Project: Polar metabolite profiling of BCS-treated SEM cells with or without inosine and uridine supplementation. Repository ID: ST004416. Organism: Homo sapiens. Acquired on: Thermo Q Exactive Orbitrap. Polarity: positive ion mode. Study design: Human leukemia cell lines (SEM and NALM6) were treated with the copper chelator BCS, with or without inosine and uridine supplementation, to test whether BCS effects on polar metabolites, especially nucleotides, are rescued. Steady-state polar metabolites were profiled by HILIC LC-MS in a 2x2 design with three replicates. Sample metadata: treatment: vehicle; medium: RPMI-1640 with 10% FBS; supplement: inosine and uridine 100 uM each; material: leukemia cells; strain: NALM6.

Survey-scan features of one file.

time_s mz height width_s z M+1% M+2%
286 227.139 1.1e5 10 - - -
286 534.401 1.1e5 12 - - -
286 783.571 1.0e5 31 - - -
288 162.076 6.4e5 14 - - -
288 186.095 3.8e5 47 - - -
288 535.092 3.4e5 28 - - -
288 560.046 2.9e5 12 - - -
288 190.107 2.1e5 17 - - -
288 567.063 1.8e5 12 - - -
288 138.122 1.7e5 20 - - -
288 173.128 1.6e5 49 - - -
288 194.085 1.5e5 10 - - -
288 198.087 1.4e5 10 - - -
288 347.097 1.3e5 14 - - -
288 136.039 1.3e5 11 - - -
288 146.081 1.2e5 5 - - -
288 814.686 1.1e5 45 - - -
288 215.139 1.0e5 9 - - -
288 388.254 7.8e4 6 - - -
289 219.097 5.6e5 29 - - -
289 131.081 4.2e5 38 - - -
289 380.167 3.8e5 80 - - -
289 289.072 2.6e5 23 - - -
289 90.547 1.4e5 28 - - -
289 114.055 1.3e5 23 - - -
289 368.316 1.3e5 13 - - -
289 147.092 1.1e5 16 - - -
289 724.526 1.1e5 20 - - -
289 277.103 1.1e5 12 - - -
289 361.124 1.1e5 16 - - -
289 152.034 9.8e4 7 - - -
289 87.623 9.7e4 16 - - -
289 427.166 8.7e4 12 - - -
289 119.093 7.3e4 9 - - -
290 283.038 7.0e5 28 1 13 -
290 118.082 3.4e5 12 - - -
290 459.069 2.5e5 17 - - -
290 198.149 1.7e5 99 - - -
290 461.207 1.4e5 45 - - -
290 650.468 1.3e5 60 - - -
290 87.399 1.2e5 6 - - -
290 396.199 1.0e5 59 - - -
290 380.337 1.0e5 70 - - -
290 217.118 9.6e4 13 - - -
290 394.170 9.1e4 7 - - -
290 326.253 8.4e4 25 - - -
290 173.132 7.8e4 10 - - -
291 118.090 3.6e5 21 - - -
291 351.010 2.4e5 33 - - -
291 344.228 1.5e5 75 - - -
291 371.315 1.5e5 23 - - -
291 570.457 1.4e5 58 - - -
291 337.031 1.3e5 53 - - -
291 184.060 1.2e5 36 - - -
291 147.080 1.1e5 68 - - -
291 769.590 9.3e4 18 - - -
291 791.624 9.1e4 28 - - -
291 74.087 7.7e4 18 - - -
292 168.011 2.8e5 45 - - -
292 118.051 2.0e5 17 - - -
292 380.984 1.5e5 55 - - -
292 123.080 1.2e5 67 - - -
292 398.011 1.2e5 70 - - -
292 721.592 9.1e4 9 - - -
292 87.511 6.8e4 10 - - -
293 158.045 2.3e5 18 - - -
293 172.141 1.5e5 97 - - -
293 771.606 1.3e5 43 - - -
293 132.061 1.2e5 39 - - -
293 188.055 1.1e5 35 - - -
293 128.058 1.0e5 12 - - -
293 187.071 9.7e4 40 - - -
295 112.050 5.2e5 18 - - -
295 123.092 3.8e5 18 - - -
295 71.939 2.6e5 21 - - -
295 262.092 2.3e5 53 - - -
295 125.090 1.6e5 28 - - -
295 196.060 1.4e5 68 - - -
295 84.620 1.3e5 16 - - -
295 400.305 1.1e5 99 - - -
295 368.424 1.0e5 6 - - -
295 730.537 9.9e4 8 - - -
295 95.060 8.5e4 29 - - -
296 216.087 2.0e5 37 - - -
296 166.072 1.4e5 16 - - -
296 512.415 1.2e5 14 - - -
296 203.062 1.2e5 35 - - -
296 72.050 1.2e5 29 - - -
296 115.061 1.1e5 14 - - -
296 836.612 9.2e4 28 - - -
296 350.305 8.6e4 20 - - -
296 719.542 7.4e4 13 - - -
297 172.067 1.8e5 25 - - -
297 296.097 1.7e5 26 - - -
297 328.109 1.2e5 73 - - -
297 834.599 1.1e5 26 - - -
297 157.078 1.1e5 15 - - -
298 206.066 2.2e5 37 - - -
298 119.085 2.0e5 22 - - -
298 107.065 2.0e5 21 - - -
298 90.108 1.5e5 7 - - -
298 322.295 1.4e5 89 - - -
298 90.547 1.4e5 32 - - -
298 795.607 1.2e5 16 - - -
298 537.192 1.0e5 35 - - -
299 364.989 4.9e5 66 - - -
299 424.363 1.6e5 15 - - -
299 367.005 1.5e5 59 - - -
299 353.324 1.4e5 8 - - -
299 87.399 1.4e5 21 - - -
299 276.088 1.3e5 23 - - -
299 717.561 1.3e5 20 - - -
299 87.623 1.1e5 12 - - -
299 128.107 8.8e4 17 - - -
299 370.279 8.2e4 28 - - -
299 291.253 7.9e4 28 - - -
300 164.092 2.0e5 24 - - -
300 327.008 1.6e5 143 - - -
300 548.504 1.3e5 14 - - -
300 462.361 7.5e4 8 - - -
301 104.053 9.6e5 20 - - -
301 152.054 6.2e5 21 - - -
301 140.044 4.7e5 20 - - -
301 156.066 3.3e5 16 - - -
301 155.075 2.3e5 17 - - -
301 163.071 2.0e5 20 - - -
301 164.055 1.6e5 24 - - -
301 156.020 1.5e5 20 - - -
301 230.175 1.3e5 71 - - -
301 224.076 1.3e5 30 - - -
301 166.053 9.7e4 7 - - -
301 775.638 9.6e4 41 - - -
303 71.939 2.5e5 35 - - -
303 156.078 1.6e5 17 - - -
303 159.092 1.4e5 25 - - -
303 294.116 1.3e5 98 - - -
303 87.623 1.3e5 43 - - -
303 198.104 1.3e5 18 - - -
303 319.065 1.2e5 20 - - -
303 752.513 1.2e5 82 - - -
303 337.329 1.1e5 13 - - -
303 815.633 1.1e5 86 - - -
303 202.107 1.0e5 30 - - -
303 280.162 9.4e4 10 - - -
303 277.199 9.0e4 10 - - -
304 157.071 2.7e5 16 - - -
304 413.775 1.8e5 15 - - -
304 381.170 1.2e5 22 - - -
305 151.062 7.1e5 21 1 10 -
305 146.060 1.6e5 25 - - -
305 721.592 1.1e5 12 - - -
305 242.175 1.0e5 61 - - -
305 144.081 1.0e5 21 - - -
305 815.696 8.8e4 24 - - -
306 192.138 2.5e5 48 - - -
306 270.315 2.3e5 45 - - -
306 237.169 7.6e4 21 - - -
307 127.073 2.2e5 16 - - -
307 86.060 1.8e5 55 - - -
307 314.146 1.4e5 53 - - -
307 502.244 1.2e5 45 - - -
307 305.268 1.2e5 85 - - -
307 247.088 1.2e5 31 - - -
307 403.118 1.1e5 37 - - -
308 350.326 1.3e5 95 - - -
308 830.906 1.2e5 23 - - -
308 702.538 9.6e4 36 - - -
308 138.091 8.6e4 10 - - -
308 267.195 7.8e4 20 - - -
310 203.139 2.6e5 22 - - -
310 138.055 1.9e5 28 - - -
310 190.071 1.2e5 69 - - -
310 126.101 9.9e4 13 - - -
310 388.254 9.7e4 13 - - -
310 147.092 9.5e4 36 - - -
310 370.331 8.3e4 39 - - -
310 152.047 7.8e4 6 - - -
310 816.643 7.7e4 12 - - -
311 103.039 1.2e5 40 - - -
311 371.315 1.2e5 65 - - -
311 149.071 9.8e4 17 - - -
312 216.196 8.8e4 17 - - -
312 235.081 8.5e4 6 - - -
313 204.087 6.8e5 66 - - -
313 297.134 1.3e5 86 - - -
313 681.482 1.3e5 53 - - -
313 445.177 1.2e5 17 - - -
313 175.148 1.2e5 47 - - -
313 390.119 1.0e5 33 - - -
313 368.424 9.3e4 17 - - -
313 466.907 8.9e4 22 - - -
313 169.086 8.2e4 12 - - -
314 394.352 2.0e5 161 - - -
314 420.319 1.1e5 67 - - -
314 160.097 8.7e4 10 - - -
315 144.138 2.3e5 56 - - -
315 160.060 1.6e5 44 - - -
315 203.175 1.4e5 23 - - -
315 445.946 9.0e4 22 - - -
315 484.254 8.5e4 15 - - -
315 308.279 7.6e4 15 - - -
316 450.933 4.7e5 28 1 17 16
316 173.056 2.7e5 37 - - -
316 134.081 2.3e5 29 - - -
316 422.337 1.9e5 37 - - -
316 278.104 8.9e4 10 - - -
316 244.093 7.4e4 16 - - -
316 249.108 7.3e4 10 - - -
318 498.027 2.2e5 42 - - -
318 102.051 2.0e5 10 - - -
318 217.071 1.3e5 35 - - -
318 198.043 1.2e5 18 - - -
318 548.504 1.2e5 32 - - -
318 113.023 1.1e5 33 - - -
318 705.583 8.5e4 14 - - -
318 130.164 8.2e4 10 - - -
319 482.405 1.9e5 179 - - -
319 614.482 1.4e5 85 - - -
319 72.050 9.8e4 18 - - -
319 227.102 9.5e4 16 - - -
319 199.144 9.0e4 14 - - -
319 353.324 9.0e4 10 - - -
319 797.622 8.5e4 24 - - -
319 445.382 8.1e4 17 - - -
320 548.010 8.2e5 24 1 25 -
320 413.781 1.2e5 12 - - -
320 120.100 1.0e5 21 - - -
320 256.227 8.3e4 12 - - -
321 120.070 2.2e5 39 - - -
321 120.030 1.5e5 17 - - -
321 912.008 1.1e5 9 - - -
321 417.997 9.6e4 7 - - -
322 159.076 5.6e5 21 - - -
322 506.257 1.5e5 75 - - -
322 144.085 1.3e5 32 - - -
322 292.113 9.7e4 14 - - -
322 326.253 9.4e4 16 - - -
322 198.087 8.9e4 12 - - -
322 319.081 8.7e4 33 - - -
322 447.346 8.4e4 23 - - -
322 218.102 8.1e4 20 - - -
322 172.116 6.8e4 14 - - -
323 518.033 1.4e5 35 - - -
323 102.083 1.2e5 9 - - -
323 269.211 1.1e5 21 - - -
325 306.098 7.9e5 17 1 14 -
325 129.102 5.7e5 28 - - -
325 237.196 3.5e5 58 - - -
325 102.027 2.1e5 18 - - -
325 288.088 2.0e5 21 - - -
325 119.085 1.7e5 52 - - -
325 120.030 1.6e5 9 - - -
325 250.109 1.3e5 10 - - -
325 550.007 1.2e5 16 - - -
325 128.107 9.2e4 15 - - -
325 217.118 8.8e4 35 - - -
325 333.299 6.4e4 8 - - -
326 305.102 1.9e5 17 - - -
326 130.061 1.9e5 42 - - -
326 103.052 1.5e5 33 - - -
326 161.092 1.4e5 38 - - -
326 424.363 1.0e5 31 - - -
326 791.624 7.9e4 20 - - -
326 814.687 6.1e4 10 - - -
327 775.638 9.3e4 37 - - -
327 419.113 8.8e4 38 - - -
327 290.240 7.8e4 18 - - -
327 800.613 6.1e4 10 - - -
328 141.066 7.6e5 24 - - -
328 72.044 7.5e5 45 - - -
328 517.041 3.5e5 37 - - -
328 158.118 1.7e5 24 - - -
328 121.062 1.2e5 44 - - -
328 382.134 1.1e5 22 - - -
328 459.070 9.9e4 9 - - -
328 353.324 9.6e4 9 - - -
328 658.509 8.7e4 24 - - -
328 501.002 7.9e4 13 - - -
329 232.081 5.0e5 65 - - -
329 74.060 4.0e5 33 - - -
329 214.071 3.3e5 53 - - -
329 381.170 8.9e4 24 - - -
329 172.170 8.7e4 15 - - -
329 149.071 8.5e4 10 - - -
329 836.912 8.5e4 13 - - -
329 773.587 7.5e4 10 - - -
330 148.097 4.5e5 28 - - -
330 120.101 1.6e5 13 - - -
330 410.374 1.1e5 38 - - -
330 414.230 1.1e5 5 - - -
330 247.088 1.1e5 20 - - -
331 130.086 5.6e5 25 - - -
331 104.059 2.0e5 31 - - -
331 155.154 1.7e5 16 - - -
331 125.090 1.7e5 21 - - -
331 81.045 1.7e5 119 - - -
331 101.071 1.6e5 69 - - -
331 533.388 1.0e5 62 - - -
331 128.101 8.6e4 17 - - -
331 126.101 7.5e4 9 - - -
331 707.540 7.4e4 8 - - -
333 120.070 2.0e5 27 - - -
333 85.028 1.7e5 48 - - -
333 146.081 8.8e4 22 - - -
333 197.056 8.4e4 12 - - -
334 119.081 6.0e5 40 - - -
334 142.123 1.3e5 74 - - -
334 211.180 1.2e5 35 - - -
334 373.280 1.1e5 21 - - -
334 139.050 1.0e5 35 - - -
334 120.071 1.0e5 7 - - -
334 203.062 9.2e4 28 - - -
334 150.112 8.6e4 5 - - -
334 537.192 8.4e4 15 - - -
334 203.055 8.3e4 21 - - -
335 90.055 6.0e5 38 - - -
335 104.071 5.1e5 31 - - -
335 161.136 4.0e5 35 - - -
335 114.055 9.7e4 13 - - -
335 404.309 9.1e4 12 - - -
336 320.078 3.7e5 48 - - -
336 302.067 1.3e5 20 - - -
337 233.065 1.4e5 56 - - -
337 230.066 1.2e5 35 - - -
337 133.079 9.9e4 52 - - -
337 235.100 6.0e4 8 - - -
338 215.066 2.1e5 30 - - -
338 71.939 1.8e5 5 - - -
338 120.044 7.3e4 9 - - -
340 210.061 4.1e5 25 - - -
340 194.118 1.4e5 78 - - -
340 362.157 9.3e4 31 - - -
340 153.066 8.5e4 9 - - -
340 461.207 8.3e4 29 - - -
340 319.094 8.0e4 21 - - -
340 287.087 7.6e4 12 - - -
340 296.097 7.2e4 20 - - -
341 156.029 2.7e5 24 - - -
341 185.165 2.3e5 16 - - -
341 413.784 6.9e4 6 - - -
342 152.057 6.8e5 20 - - -
342 146.045 3.9e5 17 - - -
342 102.058 2.9e5 12 - - -
342 180.050 1.2e5 14 - - -
342 520.072 9.5e4 8 - - -
342 237.169 8.5e4 7 - - -
342 129.066 7.8e4 16 - - -
343 182.190 4.8e5 23 - - -
343 248.076 1.1e5 31 - - -
343 337.104 8.5e4 13 - - -
344 179.126 3.6e5 37 - - -
344 134.118 2.4e5 21 - - -
344 691.994 1.0e5 17 - - -
344 216.196 9.2e4 21 - - -
344 200.055 8.4e4 23 - - -
344 353.324 7.7e4 6 - - -
345 276.071 8.6e5 20 - - -
345 233.077 8.6e5 20 - - -
345 275.087 7.3e5 7 - - -
345 410.073 5.8e5 8 - - -
345 116.065 5.3e5 18 - - -
345 428.083 5.1e5 8 - - -
345 240.050 4.3e5 6 - - -
345 293.097 4.0e5 5 - - -
345 366.066 3.7e5 8 - - -
345 258.060 3.3e5 5 - - -
345 278.087 2.7e5 28 - - -
345 247.093 2.6e5 8 - - -
345 156.102 2.4e5 27 - - -
345 304.066 1.4e5 15 - - -
345 514.058 1.0e5 13 - - -
345 721.592 7.7e4 20 - - -
345 267.084 7.6e4 7 - - -
345 146.154 6.3e4 12 - - -
345 234.091 5.6e4 8 - - -
346 72.081 9.4e5 20 - - -
346 150.027 1.5e5 126 - - -
346 174.128 1.2e5 78 - - -
346 621.439 1.1e5 68 - - -
346 175.043 8.8e4 18 - - -
348 191.103 2.8e5 31 - - -
348 251.046 9.3e4 17 - - -
348 420.319 9.2e4 29 - - -
348 445.177 8.5e4 14 - - -
348 118.090 8.4e4 10 - - -
348 183.194 8.3e4 12 - - -
348 279.071 6.4e4 13 - - -
349 435.938 2.6e5 38 - - -
349 290.269 1.1e5 65 - - -
350 116.065 9.7e5 13 - - -
350 241.154 8.1e5 25 1 15 -
350 173.165 3.7e5 12 - - -
350 459.974 2.5e5 40 - - -
350 188.128 1.4e5 23 - - -
350 203.175 1.3e5 13 - - -
350 459.070 7.0e4 14 - - -
351 123.097 3.2e5 18 - - -
351 128.107 1.1e5 35 - - -
351 186.124 7.7e4 12 - - -
351 354.248 7.0e4 20 - - -
